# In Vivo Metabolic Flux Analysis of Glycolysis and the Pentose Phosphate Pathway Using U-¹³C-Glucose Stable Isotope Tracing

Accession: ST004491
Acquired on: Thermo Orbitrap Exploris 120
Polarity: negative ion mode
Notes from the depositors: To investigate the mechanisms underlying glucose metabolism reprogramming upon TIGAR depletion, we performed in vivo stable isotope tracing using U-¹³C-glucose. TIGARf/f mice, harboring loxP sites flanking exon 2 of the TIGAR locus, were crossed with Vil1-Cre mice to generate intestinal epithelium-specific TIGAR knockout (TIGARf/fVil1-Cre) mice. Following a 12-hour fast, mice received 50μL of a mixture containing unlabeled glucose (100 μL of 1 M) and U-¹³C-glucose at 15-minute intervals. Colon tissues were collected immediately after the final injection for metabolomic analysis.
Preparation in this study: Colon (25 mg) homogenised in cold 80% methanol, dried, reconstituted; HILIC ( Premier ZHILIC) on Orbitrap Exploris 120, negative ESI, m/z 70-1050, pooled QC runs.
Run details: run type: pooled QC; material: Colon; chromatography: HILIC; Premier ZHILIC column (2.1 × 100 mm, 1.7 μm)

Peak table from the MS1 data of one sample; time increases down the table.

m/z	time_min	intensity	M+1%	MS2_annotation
165.9790	0.50	6.5e5	8
315.2539	0.50	4.4e5	21
300.1023	0.51	6.7e5	14
269.1394	0.51	5.9e5	13
187.0070	0.52	2.1e7	8
333.2070	0.52	2.9e6	22
220.1012	0.52	7.0e5	10
157.1234	0.53	6.4e6	9
351.2175	0.53	2.7e6	21	C20H31O5-
215.1652	0.53	1.0e6	14
213.1496	0.54	2.2e6	14
277.1227	0.54	5.2e5	-
172.9913	0.55	4.1e7	7	C6H6O4S [M-H]-
206.0856	0.55	2.7e6	8	C8H16NO3S-
209.1546	0.55	2.0e6	15
389.2695	0.55	1.6e6	29
253.1445	0.55	1.4e6	14
187.1339	0.55	8.0e5	11	C10H19O3-
360.1961	0.55	7.1e5	15
329.2334	0.55	6.7e5	19
233.1182	0.55	5.9e5	16
274.1118	0.55	5.7e5	-
301.1225	0.55	4.5e5	-
315.1965	0.56	1.6e6	20
296.0822	0.56	1.4e6	10
221.0818	0.56	1.3e6	14
165.0920	0.56	7.6e5	11	C10H13O2-
353.2335	0.56	7.4e5	22
203.0822	0.56	5.3e5	-
391.2852	0.57	1.4e7	26
383.2437	0.57	4.7e5	22
188.0386	0.58	7.4e6	8	C7H10NO3S-
188.9863	0.59	2.2e6	7	C6H5O5S-
242.1761	0.61	1.6e6	14	C13H24NO3-
241.0830	0.70	1.9e6	11
265.1479	0.83	9.0e5	13
157.9009	0.86	2.3e6	-
232.8592	0.86	1.4e6	-
233.8973	0.86	6.9e5	-
233.0125	0.87	4.8e5	9
227.0673	0.92	1.7e6	10
223.0360	0.95	4.5e5	9
233.0125	0.96	8.2e5	8	C8H9O6S-
194.9058	1.00	9.1e5	-
216.8537	1.02	5.4e5	-
212.0023	1.03	2.7e6	9
257.0778	1.03	6.0e5	12
183.0662	1.13	6.9e7	10
282.9915	1.16	7.8e5	14
175.0183	1.17	1.5e6	6	C5H7N2O3S-
369.2281	1.19	5.7e5	22
302.0661	1.20	2.7e6	11
326.1106	1.20	2.1e6	14
366.0145	1.20	1.8e6	20
266.0894	1.21	7.3e6	11
383.0280	1.21	9.4e5	-
382.0301	1.21	5.4e5	-
194.9058	1.27	1.0e6	-
216.8538	1.28	4.7e5	-
194.0129	1.35	3.9e6	6	C5H8NO5S-
158.9391	1.35	9.7e5	-
325.0654	1.35	5.1e5	12
360.0006	1.36	1.1e6	-
359.0029	1.36	7.2e5	-
202.0788	1.36	5.1e5	9
200.0564	1.37	1.4e7	10
279.0389	1.37	1.3e7	11
152.0353	1.37	2.6e6	8	C7H6NO3-
306.0579	1.37	1.6e6	11
243.0621	1.38	7.1e7	10
153.0306	1.38	1.9e6	7
181.9951	1.38	4.5e5	-	C4H8NO3S2-
150.0231	1.38	3.0e6	7	C4H8NO3S-
210.0077	1.39	3.0e6	5	C5H8NO6S-
342.9873	1.40	5.3e6	18
324.9767	1.40	5.5e5	-
379.1007	1.40	1.6e6	14
234.9565	1.42	7.3e6	-
326.9896	1.42	9.3e5	-
235.9566	1.42	7.6e5	8
293.0518	1.43	1.8e6	9
327.9872	1.43	1.4e6	-
194.9059	1.43	1.0e6	-
309.0258	1.43	6.6e5	10
217.0218	1.43	4.7e5	14
265.1480	1.43	1.3e6	14
181.0507	1.43	1.0e6	11	C9H9O4-
183.0663	1.43	5.6e5	-
251.9699	1.44	1.2e6	4
250.9721	1.44	8.5e5	-
293.1786	1.44	5.1e5	17
202.0723	1.46	2.6e6	11
154.9475	1.46	4.6e5	-
158.9392	1.52	7.4e5	1
245.0780	1.52	4.7e5	10
161.9137	1.56	4.4e5	-
171.8854	1.57	7.9e5	-
243.8994	1.58	3.4e7	-
198.9043	1.58	2.8e7	0
244.8972	1.58	2.1e7	3
245.8948	1.58	1.3e7	-
152.9115	1.58	3.7e6	-
209.9491	1.58	2.7e6	13
247.8922	1.58	1.8e6	-
197.9065	1.58	1.5e6	-
199.9018	1.58	6.9e5	4
225.9267	1.58	6.8e5	-
249.8918	1.58	4.7e5	-
202.0788	1.59	4.7e5	8
254.0154	1.61	5.9e5	7
290.9449	1.63	8.6e5	15
173.0092	1.64	1.2e6	7	Dehydroascorbic acid, C6H6O6 [M-H]-
226.9965	1.64	1.1e6	7
256.0285	1.73	5.8e5	12
236.9710	1.77	7.8e5	-
194.9059	1.77	5.2e5	-
234.9758	1.78	2.1e6	-
180.0336	1.80	8.5e5	6
163.0183	1.84	1.4e7	4	C4H7N2O3S-
251.9516	1.85	4.4e5	9
151.0261	1.86	3.1e7	6
250.9513	1.86	4.2e6	-
152.0235	1.86	4.6e5	6
325.0414	1.87	5.2e5	14
327.9857	1.87	4.6e5	-
158.9391	1.91	7.5e5	2
283.0683	1.91	5.2e5	12
267.0734	1.96	6.1e7	11
366.9985	1.96	9.8e5	20
165.0768	2.01	9.0e5	8	C6H13O5-
235.9736	2.07	3.1e6	-
191.9838	2.07	4.7e5	-
249.0074	2.09	5.5e5	8
164.0717	2.14	7.7e6	10	C9H10NO2-
341.0313	2.14	7.0e5	12
280.0125	2.14	4.3e5	-
265.1479	2.15	5.5e5	-
194.9058	2.19	9.5e5	-
160.9355	2.19	6.4e5	-
217.0030	2.23	1.3e6	7
283.0823	2.23	5.1e5	18
293.2082	2.26	9.3e5	15
364.2815	2.27	1.0e7	18
283.1639	2.27	1.8e6	13
243.0622	2.27	1.7e6	10	C9H11N2O6-
212.0904	2.27	8.6e5	8
153.0306	2.27	6.4e5	7	C6H5N2O3-
288.0765	2.27	4.7e5	12
246.0281	2.27	6.0e5	-
272.0990	2.27	5.8e5	20
299.1378	2.27	4.4e5	13
378.1205	2.28	2.9e6	16
294.1558	2.28	2.5e6	14
307.0471	2.28	1.1e6	7
377.1226	2.28	5.0e5	-
247.0258	2.29	5.1e5	4
163.0612	2.30	2.6e6	7
231.1351	2.30	7.4e5	11	C10H19N2O4-
223.0824	2.30	6.5e5	10
166.0180	2.31	2.8e6	4	C4H8NO4S-
155.0463	2.33	2.6e6	7
189.0340	2.33	2.5e6	8	C6H9N2O3S-
335.1154	2.33	2.1e6	16
334.1192	2.33	5.1e5	-
243.0180	2.34	2.1e6	7	C6H11O8S-
173.0092	2.34	6.8e5	7	Dehydroascorbic acid, C6H6O6 [M-H]-
265.1479	2.34	6.2e5	-
181.0507	2.35	6.5e5	10
194.0493	2.36	8.4e5	6	C6H12NO4S-
194.9059	2.37	9.1e5	-
242.0783	2.38	3.3e6	10
226.9964	2.38	5.5e5	8
190.0180	2.38	6.5e5	-	C6H8NO4S-
345.0957	2.39	1.3e6	16
224.9067	2.40	5.5e5	-
166.0179	2.41	2.6e7	4
160.9355	2.42	5.1e5	-
180.0336	2.45	5.1e5	6
196.0285	2.46	4.6e6	6	C5H10NO5S-
203.0825	2.46	3.4e6	12	Tryptophan, C11H12N2O2 [M-H]-
157.0367	2.46	1.2e6	5	C4H5N4O3-
378.1204	2.47	6.3e5	16
344.0509	2.47	5.0e5	-
354.0760	2.47	4.4e5	15
178.0179	2.49	8.6e6	5	C5H8NO4S-
258.9582	2.49	4.7e5	7
307.0470	2.49	4.9e5	9
256.0593	2.55	8.2e5	11
158.9391	2.55	6.2e5	-
191.0197	2.57	4.5e5	7	C6H7O7-
282.0843	2.64	2.9e6	12
152.0023	2.64	6.1e7	4	C3H6NO4S-
222.0983	2.66	2.7e6	9	C8H16NO6-
258.0749	2.67	1.0e6	9
254.9816	2.71	9.1e6	7	C6H7O9S-
175.0248	2.71	1.2e6	8	C6H7O6-
256.0593	2.71	5.3e5	10
226.9964	2.73	4.4e5	8
158.9391	2.74	5.5e5	-
194.9058	2.74	5.6e5	-
170.8333	2.74	4.3e5	6
249.0787	2.77	4.3e5	10
318.0286	2.79	7.7e5	16
187.0419	2.80	2.8e7	8
218.1034	2.80	8.8e6	10
186.0456	2.80	7.2e6	1
221.0123	2.80	3.9e6	6	C7H9O6S-
201.0575	2.80	1.8e6	9
291.0572	2.80	8.1e5	22
307.0347	2.80	4.8e5	11
243.9680	2.80	4.6e5	-
201.0380	2.81	1.7e6	-
200.0612	2.81	4.7e5	9
256.0593	2.83	4.5e5	11
205.9631	2.85	6.3e5	-
171.0150	2.85	4.7e5	-
247.0460	2.85	5.8e5	10
310.1144	2.85	5.4e5	16
223.0394	2.87	4.6e5	7	C6H11N2O5S-
222.0983	2.89	3.5e6	9
312.1300	2.89	8.4e5	13
258.0750	2.90	9.0e5	10
309.1125	2.92	7.3e5	-
282.0289	2.93	5.0e5	20
170.8333	2.98	7.2e5	6
168.8363	2.98	4.7e5	-
158.9391	3.00	5.3e5	-
243.0180	3.02	2.7e6	8	C6H11O8S-
300.0395	3.02	3.4e6	9
350.0893	3.04	1.4e6	12
326.0449	3.04	8.6e5	11
293.0315	3.04	7.7e5	6
258.0833	3.04	6.1e5	17
208.9660	3.04	5.9e5	5
265.1479	3.04	5.3e5	12
233.0103	3.04	5.3e5	7
244.9426	3.05	1.2e6	5
256.0593	3.10	9.6e5	11
296.0081	3.11	2.4e6	9
206.0459	3.11	1.7e6	11
328.0453	3.11	1.0e6	11
162.0561	3.11	6.3e5	7
189.0404	3.12	7.0e6	8	C7H9O6-
174.0170	3.12	6.3e5	5
191.9838	3.15	4.3e5	6
217.0030	3.16	1.3e6	7
170.8332	3.16	6.4e5	-
343.0723	3.18	4.8e5	21
296.0082	3.19	1.3e6	8
350.1091	3.20	1.9e6	16
322.0136	3.21	3.0e6	11
242.9269	3.21	2.0e6	6
346.0579	3.21	1.7e6	12
256.0677	3.21	7.8e5	17
291.0158	3.21	5.4e5	8
206.9502	3.21	5.0e5	6
189.0404	3.22	9.5e6	8
165.0339	3.22	2.8e6	4	C4H9N2O3S-
174.0170	3.22	8.7e5	7
180.0666	3.27	4.6e6	-
308.9376	3.28	5.0e5	10
194.9059	3.31	8.3e5	-
201.0255	3.32	2.6e6	12
181.0712	3.32	9.1e5	7
168.8360	3.37	1.3e6	-
197.8079	3.37	1.1e6	-
195.8108	3.37	8.1e5	-
174.8287	3.37	5.8e5	-
170.8331	3.37	2.3e6	5
360.0712	3.38	5.5e5	12
177.8600	3.38	4.5e5	-
163.8403	3.39	3.8e7	1
167.8343	3.39	1.3e7	-
169.8314	3.39	1.4e6	-
178.8590	3.39	4.5e5	-
174.8608	3.39	4.4e5	-
164.8390	3.40	4.1e7	-
162.8425	3.40	3.1e7	-
166.8355	3.40	2.2e7	-
168.8321	3.40	5.3e6	-
226.9963	3.40	1.2e6	-
194.9058	3.40	8.2e5	-
155.9112	3.40	7.4e5	18
180.8597	3.40	7.1e5	-
217.0483	3.40	5.5e5	10
215.0327	3.42	1.2e6	9
217.0829	3.44	1.7e6	11
158.9392	3.44	4.7e5	-
167.0209	3.44	4.5e5	-
160.8421	3.45	5.8e5	-
322.1142	3.47	1.0e6	15
337.0441	3.47	1.2e6	13
198.9542	3.50	6.1e5	-
275.0538	3.51	2.3e6	11
239.0771	3.51	1.4e6	10
258.9209	3.51	5.5e5	-
361.0904	3.51	4.4e5	16
173.0091	3.52	4.7e5	-
302.0550	3.53	9.8e5	9
155.9112	3.53	8.2e5	-
194.9058	3.53	7.1e5	-
157.9083	3.53	6.9e5	9
170.8292	3.53	6.5e5	-
202.0788	3.53	7.1e5	11
203.0868	3.54	4.7e5	-
170.8331	3.55	1.5e6	4
199.8049	3.55	4.9e5	16
168.8362	3.57	7.5e5	-
217.0030	3.62	7.6e5	7
201.0255	3.63	2.5e6	12
235.9736	3.63	2.3e6	4
234.9758	3.64	1.7e6	-
239.0772	3.64	5.6e5	10
215.0328	3.64	5.4e5	-
185.0221	3.65	3.3e6	5	C4H10O6P-
236.9710	3.65	6.0e5	5
208.1190	3.66	1.4e6	8
352.9446	3.70	1.8e6	9
156.9908	3.71	6.2e7	5
254.9678	3.71	9.2e6	7
205.0717	3.81	4.8e5	10
208.1190	3.88	1.9e6	9
242.0435	3.88	7.5e5	8	C6H13NO7P-
236.9710	3.88	6.0e5	-
201.1245	3.88	6.0e5	10
234.9758	3.88	1.6e6	-
173.0568	3.88	5.0e5	8
235.9736	3.89	2.2e6	4
166.0292	3.90	1.2e6	3
350.1092	3.92	6.1e5	17
217.0031	3.92	5.0e5	8
300.0396	3.94	6.2e5	10
179.0561	3.96	3.1e7	7	C6H11O6-
161.0456	3.96	2.2e6	7
335.0494	3.99	1.6e6	10	C10H7N8O6-
183.0661	3.99	5.9e5	9
167.0210	4.00	3.8e7	6
292.0357	4.00	3.4e6	7
168.0182	4.00	5.5e5	5
266.9463	4.01	1.9e6	11
248.9357	4.01	8.7e5	-
226.9289	4.02	7.7e5	-
244.9395	4.02	7.0e5	-
270.0652	4.03	7.0e5	9
205.9220	4.03	6.3e5	-
166.0180	4.03	4.9e5	-
249.0220	4.03	6.5e6	4	C4H13N2O6S2-
191.0197	4.06	8.7e5	7	Citric acid, C6H8O7 [M-H]-
286.9780	4.09	2.2e6	4
293.0328	4.09	9.5e5	6
299.0876	4.09	9.0e5	9
183.0661	4.10	4.6e5	8
271.0041	4.10	1.6e6	5	C4H12N2NaO6S2-
165.0405	4.10	1.5e6	6
277.0589	4.10	1.2e6	6
283.1137	4.10	7.0e5	7
364.0919	4.10	4.8e5	-
234.9759	4.11	1.1e6	-
241.0918	4.11	4.4e5	-
170.0435	4.12	3.2e6	6
229.0806	4.12	1.3e6	9
265.0476	4.12	1.3e6	6
212.0653	4.12	1.3e6	8
271.1025	4.12	6.7e5	-
208.1191	4.12	6.4e5	9
199.0701	4.12	6.3e5	-
235.0370	4.12	4.3e5	-
206.0104	4.13	1.3e6	4
259.0911	4.13	1.2e6	10
200.0540	4.13	5.5e6	7	C6H11NNaO5-
364.0602	4.13	4.8e5	14
305.0230	4.16	8.6e7	9
223.0199	4.16	6.5e7	7
283.0285	4.16	8.9e5	19
387.0259	4.16	4.9e7	12
202.0788	4.19	8.1e5	8
203.0868	4.19	5.1e5	-
181.0288	4.23	2.6e6	4
249.0527	4.24	1.2e6	-
190.0155	4.25	7.1e6	4
239.0142	4.25	1.8e6	3
354.0216	4.25	1.5e6	9
272.0186	4.25	9.9e5	7
241.0929	4.30	2.7e6	9
341.1089	4.30	1.0e6	14
208.1191	4.30	1.4e6	9
174.0408	4.33	6.9e5	-	C6H8NO5-
259.0129	4.38	6.7e5	7	C6H11O9S-
321.0827	4.39	1.3e7	15
203.0231	4.39	4.5e5	-
201.0255	4.40	3.0e6	-
235.9736	4.40	2.5e6	-
194.9058	4.40	8.5e5	-
154.9474	4.40	5.5e5	-
234.9758	4.41	1.6e6	-
236.9711	4.41	5.9e5	5
226.9964	4.42	4.5e5	6
165.0405	4.43	9.8e5	6
173.0093	4.43	5.4e5	7	Dehydroascorbic acid, C6H6O6 [M-H]-
179.0560	4.45	7.1e6	7
